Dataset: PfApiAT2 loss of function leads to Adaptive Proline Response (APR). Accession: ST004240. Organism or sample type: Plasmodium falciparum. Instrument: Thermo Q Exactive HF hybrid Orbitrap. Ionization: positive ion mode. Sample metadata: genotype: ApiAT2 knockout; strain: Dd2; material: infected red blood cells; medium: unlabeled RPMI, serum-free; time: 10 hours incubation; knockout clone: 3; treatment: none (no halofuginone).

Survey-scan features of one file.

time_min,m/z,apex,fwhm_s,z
4.80,159.040,1.1e7,5,1
4.80,258.279,1.1e7,7,1
4.80,88.039,8.6e6,3,1
4.80,116.034,6.9e6,4,1
4.80,131.162,4.9e6,5,1
4.84,168.065,2.3e7,7,1
4.84,150.055,2.4e7,7,1
4.85,88.039,5.4e6,3,-
4.87,108.081,7.2e6,10,1
4.89,74.096,1.0e7,1,-
4.91,137.045,1.4e8,4,1
4.91,74.096,1.1e7,4,-
4.92,158.027,5.7e6,1,1
4.93,137.045,1.2e8,2,-
4.94,334.310,8.0e6,1,1
4.94,605.550,1.2e7,3,-
4.94,625.518,6.9e6,3,1
4.94,576.506,5.1e6,3,-
4.96,137.046,8.4e7,2,-
4.96,603.534,3.5e7,3,1
4.96,577.518,3.3e7,3,1
4.96,601.518,1.7e7,3,1
4.96,575.503,1.3e7,3,-
4.96,599.503,7.9e6,3,1
4.96,158.027,5.2e6,3,-
4.96,792.573,5.2e6,3,1
4.96,627.533,5.1e6,3,-
4.96,606.553,4.6e6,3,1
4.99,74.096,1.7e7,2,1
5.00,74.096,2.0e7,2,-
5.00,158.027,5.1e6,1,1
5.00,616.175,2.8e7,7,1
5.02,697.210,7.4e6,6,1
5.04,74.096,2.0e7,3,1
5.06,74.096,2.0e7,3,1
5.06,158.027,5.6e6,4,-
5.07,186.221,7.3e6,8,1
5.10,158.027,5.7e6,3,-
5.13,74.096,1.7e7,1,-
5.14,74.096,1.8e7,2,-
5.14,158.027,5.3e6,3,-
5.16,74.096,1.5e7,2,-
5.20,158.027,5.0e6,2,-
5.21,74.096,1.5e7,4,-
5.22,334.310,1.0e7,1,1
5.22,137.046,5.6e6,1,1
5.22,158.027,5.2e6,1,-
5.26,74.096,1.2e7,2,-
5.28,158.027,5.6e6,5,-
5.29,334.310,5.0e6,1,1
5.34,158.027,5.4e6,2,-
5.34,74.096,1.2e7,6,-
5.38,495.308,4.2e6,3,1
5.39,158.027,5.0e6,3,-
5.44,776.557,6.1e6,3,1
5.44,74.096,5.2e6,1,-
5.44,152.056,6.0e6,2,-
5.44,158.027,4.3e6,2,-
5.45,752.556,1.6e7,4,1
5.45,750.541,7.8e6,4,1
5.45,778.572,5.2e6,4,1
5.45,780.587,4.4e6,4,1
5.48,152.056,1.6e7,2,-
5.49,724.526,6.2e6,3,1
5.50,152.056,1.7e7,1,1
5.51,768.551,1.3e7,4,1
5.51,794.567,5.1e6,4,1
5.51,158.027,4.4e6,2,-
5.52,152.056,1.9e7,1,1
5.52,764.520,5.7e6,3,1
5.52,766.536,1.4e7,5,1
5.54,740.521,1.7e7,4,1
5.54,738.506,1.0e7,3,1
5.55,158.027,4.0e6,2,-
5.57,744.552,1.8e7,3,1
5.57,742.536,1.5e7,3,1
5.57,746.567,7.3e6,3,1
5.58,158.027,4.3e6,2,-
5.60,718.536,3.2e7,3,1
5.61,716.521,2.2e7,3,1
5.62,334.310,1.0e8,4,1
5.62,714.505,1.0e7,3,1
5.65,690.505,5.3e6,3,1
5.66,332.331,1.5e7,5,1
5.70,304.299,1.8e7,4,1
5.70,202.216,7.9e6,4,1
5.70,74.096,5.9e6,9,-
5.74,334.310,2.1e8,4,1
5.75,186.221,2.5e8,6,1
5.75,300.289,1.7e7,6,1
5.76,368.424,4.4e6,4,1
5.79,130.159,4.1e6,2,-
5.81,358.367,2.4e7,5,1
5.81,74.096,7.6e6,4,-
5.84,285.334,1.1e7,12,-
5.85,242.284,6.9e6,5,-
5.87,202.216,7.2e6,10,-
5.87,284.331,5.3e7,12,-
5.87,258.279,4.5e6,14,-
5.89,144.982,5.6e6,4,-
5.90,74.096,8.2e6,7,-
5.90,288.289,8.0e6,11,-
5.92,186.221,2.7e8,8,1
5.93,214.253,4.9e7,5,1
5.93,230.247,4.5e6,5,1
5.96,74.096,9.2e6,5,1
5.98,284.331,5.5e7,4,1
6.00,158.027,5.9e6,30,-
6.04,74.096,8.6e6,2,-
6.05,130.159,2.7e8,6,1
6.05,131.162,2.4e7,6,1
6.09,228.268,4.8e7,4,1
6.12,112.051,6.8e6,2,1
6.12,258.279,4.0e6,4,-
6.14,144.982,6.8e6,4,1
6.14,131.162,5.8e6,2,-
6.16,74.096,1.1e7,2,-
6.17,144.982,4.7e6,5,-
6.17,74.096,1.0e7,1,-
6.18,74.096,1.2e7,2,-
6.20,74.096,1.1e7,1,-
6.23,74.096,1.6e7,2,1
6.28,74.096,1.2e7,1,-
6.29,74.096,1.3e7,2,-
6.32,130.159,1.0e7,2,1
6.36,74.096,1.5e7,5,1
6.45,74.096,1.7e7,4,-
6.45,158.027,5.5e6,26,-
6.47,124.087,5.6e6,10,-
6.50,74.096,1.7e7,3,-
6.50,130.159,8.1e6,4,-
6.53,74.096,1.3e7,1,-
6.58,74.096,6.7e6,2,-
6.60,74.096,5.1e6,1,-
6.62,782.567,4.0e7,4,1
6.64,780.552,1.6e7,3,1
6.64,744.588,4.6e6,3,1
6.65,428.372,5.5e6,4,1
6.66,786.598,7.6e7,4,1
6.66,788.613,1.0e8,4,1
6.66,784.582,3.1e7,5,-
6.66,87.623,4.6e6,4,-
6.68,785.586,1.4e7,4,-
6.69,774.598,1.2e7,3,1
6.70,84.508,8.8e6,2,-
6.72,760.582,2.4e8,5,1
6.72,84.508,1.2e7,3,-
6.72,84.619,5.2e6,3,-
6.72,84.507,4.2e6,1,-
6.74,763.593,6.1e6,5,1
6.74,758.567,6.8e7,4,1
6.74,756.551,1.1e7,5,1
6.74,84.620,5.1e6,2,-
6.75,746.569,1.5e7,3,1
6.77,748.581,5.6e6,3,1
6.77,81.617,4.4e6,2,-
6.78,734.568,1.5e8,3,1
6.78,732.552,5.3e7,3,1
6.78,730.537,8.9e6,3,1
6.78,81.617,7.0e6,2,-
6.79,720.552,1.7e7,2,1
6.80,706.536,3.0e7,3,1
6.80,74.096,1.3e7,3,-
6.82,74.096,1.5e7,1,-
6.85,74.096,1.7e7,1,1
6.85,166.086,1.6e7,4,1
6.85,128.131,1.0e7,2,1
6.85,120.081,8.2e6,4,1
6.86,174.136,3.1e7,4,1
6.86,128.131,1.0e7,2,1
6.87,74.096,2.3e7,3,1
6.88,74.096,2.1e7,1,-
6.89,158.027,4.7e6,3,-
6.93,74.096,2.8e7,4,-
6.93,138.127,8.9e7,5,1
6.93,334.310,7.5e6,29,-
6.95,182.081,6.5e6,4,1
6.96,186.221,4.5e7,16,1
6.96,74.096,3.3e7,1,1
6.96,146.165,1.7e7,10,1
6.97,158.027,4.8e6,7,-
6.98,74.096,2.6e7,2,-
6.98,130.159,4.0e6,5,-
7.04,158.027,4.5e6,2,-
7.05,132.102,1.1e7,2,-
7.07,158.027,4.3e6,1,-
7.08,132.102,2.9e7,1,1
7.08,86.096,1.3e7,1,-
7.10,132.102,4.4e7,1,-
7.10,158.027,4.6e6,2,-
7.10,86.096,1.7e7,3,1
7.10,74.096,1.5e7,2,-
7.10,785.651,6.1e6,4,1
7.11,132.102,4.5e7,2,1
7.14,74.096,5.5e7,2,1
7.14,86.096,7.7e6,2,-
7.14,158.027,4.2e6,2,-
7.16,74.096,7.6e7,1,-
7.17,146.165,1.0e7,8,1
7.17,158.027,4.5e6,1,-
